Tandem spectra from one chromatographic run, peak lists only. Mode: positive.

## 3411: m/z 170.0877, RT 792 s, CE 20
126.1037/120, 124.0878/173, 109.0762/291, 97.0745/182, 96.0682/999, 95.0604/202, 83.0610/65, 68.0499/76

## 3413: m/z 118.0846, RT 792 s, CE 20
118.0871/999

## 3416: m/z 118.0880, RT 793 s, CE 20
118.0865/999

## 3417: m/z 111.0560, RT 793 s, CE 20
111.0562/999, 82.0537/901

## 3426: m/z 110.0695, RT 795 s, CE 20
110.0728/999, 82.0523/973

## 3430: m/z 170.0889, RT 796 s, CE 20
126.1022/229, 125.0710/87, 124.0878/203, 109.0763/388, 97.0757/213, 96.0685/999, 95.0602/261, 83.0604/106

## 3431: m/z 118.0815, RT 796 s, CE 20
118.0867/999

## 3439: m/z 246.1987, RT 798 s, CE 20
228.1971/999

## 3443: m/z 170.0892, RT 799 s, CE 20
126.1035/225, 124.0875/220, 109.0765/475, 97.0755/191, 96.0683/999, 95.0608/317, 83.0599/115

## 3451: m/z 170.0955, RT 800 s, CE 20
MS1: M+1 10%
170.0932/461, 126.1037/128, 124.0877/146, 109.0760/331, 97.0750/122, 96.0681/999, 95.0604/248, 83.0608/108

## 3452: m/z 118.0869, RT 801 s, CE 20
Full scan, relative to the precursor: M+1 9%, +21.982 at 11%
118.0873/999

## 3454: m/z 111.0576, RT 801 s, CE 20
111.0558/625, 83.0603/901, 82.0527/999

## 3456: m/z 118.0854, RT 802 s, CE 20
118.0872/999

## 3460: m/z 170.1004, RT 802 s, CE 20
126.1035/171, 124.0878/184, 109.0760/256, 97.0767/146, 96.0682/999, 95.0609/253, 83.0604/116

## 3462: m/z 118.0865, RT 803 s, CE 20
118.0869/999

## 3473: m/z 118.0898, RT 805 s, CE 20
118.0864/999

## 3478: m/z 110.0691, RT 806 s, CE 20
83.0602/999, 82.0524/979

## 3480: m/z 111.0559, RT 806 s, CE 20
82.0525/999

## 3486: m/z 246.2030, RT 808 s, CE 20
246.2069/999, 88.0765/203

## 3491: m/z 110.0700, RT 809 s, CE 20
82.0522/999

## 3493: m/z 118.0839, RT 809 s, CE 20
118.0874/999

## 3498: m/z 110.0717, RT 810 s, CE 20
83.0608/999

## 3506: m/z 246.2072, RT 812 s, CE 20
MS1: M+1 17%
246.2064/999, 88.0758/273

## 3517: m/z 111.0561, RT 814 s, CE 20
111.0557/852, 82.0528/999

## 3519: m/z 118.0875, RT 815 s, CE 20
118.0872/999, 72.0805/233

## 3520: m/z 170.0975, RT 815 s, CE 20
126.1032/322, 124.0869/352, 109.0763/421, 97.0755/203, 96.0683/999, 95.0605/445

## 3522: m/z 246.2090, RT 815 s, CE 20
246.2065/999

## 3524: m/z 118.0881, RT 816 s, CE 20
118.0878/999

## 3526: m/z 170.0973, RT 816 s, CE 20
126.1033/239, 124.0868/300, 109.0757/348, 97.0752/220, 96.0681/999, 95.0602/299

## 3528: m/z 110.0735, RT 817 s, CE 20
83.0597/999

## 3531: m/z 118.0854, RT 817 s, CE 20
118.0876/999

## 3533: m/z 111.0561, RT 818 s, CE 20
82.0524/999

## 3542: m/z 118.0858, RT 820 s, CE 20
118.0866/999

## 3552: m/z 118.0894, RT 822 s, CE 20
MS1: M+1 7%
118.0867/999

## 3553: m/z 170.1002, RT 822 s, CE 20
126.1037/258, 124.0887/214, 109.0763/491, 96.0680/999, 95.0605/317

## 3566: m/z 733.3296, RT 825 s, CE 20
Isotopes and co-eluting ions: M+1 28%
733.3373/999

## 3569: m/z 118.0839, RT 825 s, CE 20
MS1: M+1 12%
118.0868/999

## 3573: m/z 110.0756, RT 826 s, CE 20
82.0522/999

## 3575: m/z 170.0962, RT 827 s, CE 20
170.0936/600, 126.1033/368, 124.0868/412, 109.0759/567, 97.0762/390, 96.0680/999, 95.0615/493

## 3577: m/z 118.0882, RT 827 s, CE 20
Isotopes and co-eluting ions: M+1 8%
118.0872/999

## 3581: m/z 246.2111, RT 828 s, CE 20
106.0874/999, 88.0758/920

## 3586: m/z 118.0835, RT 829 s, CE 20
118.0872/999

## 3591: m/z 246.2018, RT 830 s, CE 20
88.0761/999

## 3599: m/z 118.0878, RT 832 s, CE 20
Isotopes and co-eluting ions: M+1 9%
118.0874/999

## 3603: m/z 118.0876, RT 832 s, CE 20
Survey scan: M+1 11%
118.0867/999

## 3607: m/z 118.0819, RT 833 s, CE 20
118.0871/999

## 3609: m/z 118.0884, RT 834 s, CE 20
118.0867/999, 72.0810/276

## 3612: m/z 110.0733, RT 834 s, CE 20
82.0526/999

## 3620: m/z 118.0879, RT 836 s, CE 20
118.0871/999

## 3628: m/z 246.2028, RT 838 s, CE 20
246.2055/999, 88.0758/311

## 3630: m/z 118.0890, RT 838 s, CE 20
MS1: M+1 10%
118.0865/999

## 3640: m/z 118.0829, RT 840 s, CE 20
118.0867/999

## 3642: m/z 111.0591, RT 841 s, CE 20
83.0596/999

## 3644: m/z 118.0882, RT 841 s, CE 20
118.0873/999

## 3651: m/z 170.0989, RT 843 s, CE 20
126.1024/325, 109.0765/358, 96.0682/999

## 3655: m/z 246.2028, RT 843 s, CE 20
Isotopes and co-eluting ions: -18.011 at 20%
246.2056/999, 88.0756/332

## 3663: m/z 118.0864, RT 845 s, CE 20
118.0863/999

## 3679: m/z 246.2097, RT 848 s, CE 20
246.2062/999, 88.0761/216

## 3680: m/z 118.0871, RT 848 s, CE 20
118.0868/999

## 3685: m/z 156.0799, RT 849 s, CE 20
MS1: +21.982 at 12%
156.0784/85, 111.0764/48, 110.0718/999, 98.9752/59, 95.0600/97, 93.0445/106, 83.0605/228, 82.0526/93

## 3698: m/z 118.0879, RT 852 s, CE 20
118.0863/999

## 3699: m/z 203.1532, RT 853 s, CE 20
116.0715/887, 70.0650/999

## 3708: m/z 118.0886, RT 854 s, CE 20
118.0873/999

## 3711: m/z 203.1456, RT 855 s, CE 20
203.1492/430, 119.0202/342, 116.0710/600, 71.0604/602, 70.0652/999

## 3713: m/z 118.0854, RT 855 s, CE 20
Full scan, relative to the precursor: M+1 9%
118.0869/999

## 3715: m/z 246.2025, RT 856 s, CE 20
246.2061/999

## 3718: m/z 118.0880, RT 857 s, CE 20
118.0864/999

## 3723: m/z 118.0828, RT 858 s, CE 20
118.0877/999

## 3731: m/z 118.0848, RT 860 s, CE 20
118.0871/999

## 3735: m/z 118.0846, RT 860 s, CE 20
118.0869/999

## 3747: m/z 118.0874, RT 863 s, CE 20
118.0864/999

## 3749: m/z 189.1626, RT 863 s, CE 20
130.0873/318, 84.0810/999

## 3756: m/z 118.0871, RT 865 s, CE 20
118.0871/999

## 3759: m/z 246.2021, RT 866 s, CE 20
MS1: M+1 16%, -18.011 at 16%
246.2058/999, 88.0760/279

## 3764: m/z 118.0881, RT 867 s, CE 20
118.0865/999

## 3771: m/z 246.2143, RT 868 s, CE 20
106.0860/999

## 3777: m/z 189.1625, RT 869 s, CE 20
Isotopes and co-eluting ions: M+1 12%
189.1603/335, 130.0872/448, 84.0810/999

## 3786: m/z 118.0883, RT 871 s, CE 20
118.0877/999

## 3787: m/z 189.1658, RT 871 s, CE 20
130.0868/559, 84.0808/999

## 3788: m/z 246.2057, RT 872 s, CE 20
246.2057/999, 228.1939/237

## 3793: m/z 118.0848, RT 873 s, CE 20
118.0871/999, 72.0808/362

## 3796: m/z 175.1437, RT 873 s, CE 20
84.0809/999

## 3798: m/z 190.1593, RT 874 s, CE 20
130.0877/373, 84.0809/999

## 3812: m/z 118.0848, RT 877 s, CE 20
118.0870/999

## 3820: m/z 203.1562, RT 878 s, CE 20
158.1294/262, 116.0716/906, 88.0866/406, 71.0603/670, 70.0658/999

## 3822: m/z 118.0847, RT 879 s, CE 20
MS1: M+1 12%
118.0871/999

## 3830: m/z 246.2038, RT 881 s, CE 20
246.2054/999, 88.0757/213

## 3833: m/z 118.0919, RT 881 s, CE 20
118.0869/999

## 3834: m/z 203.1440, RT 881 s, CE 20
158.1311/337, 116.0707/539, 88.0864/395, 71.0604/340, 70.0655/999

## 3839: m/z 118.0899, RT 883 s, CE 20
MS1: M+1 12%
118.0865/999

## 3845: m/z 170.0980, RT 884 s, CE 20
96.0682/999

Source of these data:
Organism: Homo sapiens
Instrument: Bruker Impact II QqTOF
Preparation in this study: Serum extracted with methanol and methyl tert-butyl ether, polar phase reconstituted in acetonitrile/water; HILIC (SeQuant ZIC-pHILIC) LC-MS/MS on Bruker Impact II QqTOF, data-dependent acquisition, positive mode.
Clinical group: compensated NAFLD-related cirrhosis
Method: HILIC; SeQuant ZIC-pHILIC Column; Bruker Impact II QqTOF
Material: serum
This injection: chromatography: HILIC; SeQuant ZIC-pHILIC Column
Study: Cirrhosis-related metabolomics study
